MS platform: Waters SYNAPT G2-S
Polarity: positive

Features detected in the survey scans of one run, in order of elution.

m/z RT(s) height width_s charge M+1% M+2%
402.408 1346 3.8e2 28 - - -
834.749 1346 3.8e2 48 - - -
259.282 1346 3.4e2 40 - - -
231.251 1351 6.8e2 137 - - -
539.163 1351 4.2e2 57 - - -
292.191 1351 3.8e2 53 - - -
307.200 1351 3.8e2 48 - - -
848.753 1351 3.1e2 40 - - -
324.229 1351 2.5e2 25 - - -
349.186 1355 5.3e2 20 - - -
564.356 1355 3.7e2 89 - - -
299.162 1355 3.6e2 53 - - -
547.357 1355 3.3e2 32 - - -
144.928 1355 3.3e2 44 - - -
283.048 1359 6.5e2 64 - - -
600.468 1359 6.2e2 105 - - -
805.235 1359 5.2e2 65 - - -
836.766 1359 4.9e2 117 - - -
329.193 1359 3.9e2 69 - - -
556.438 1359 3.8e2 40 - - -
274.171 1359 3.8e2 117 - - -
241.235 1359 3.6e2 235 - - -
431.087 1359 3.1e2 82 - - -
290.177 1359 2.9e2 28 - - -
432.279 1363 4.8e2 77 - - -
240.987 1363 4.2e2 52 - - -
285.290 1363 3.1e2 28 - - -
109.102 1363 2.9e2 52 - - -
797.739 1363 2.8e2 70 - - -
628.495 1363 2.6e2 32 - - -
193.146 1368 6.5e2 145 - - -
849.767 1368 5.0e2 89 - - -
388.251 1368 4.7e2 33 - - -
551.503 1368 4.5e2 61 - - -
517.350 1368 2.7e2 93 - - -
381.107 1371 6.0e2 110 - - -
552.632 1371 4.5e2 35 - - -
570.593 1371 4.1e2 48 - - -
261.196 1371 4.1e2 57 - - -
238.179 1371 3.8e2 57 - - -
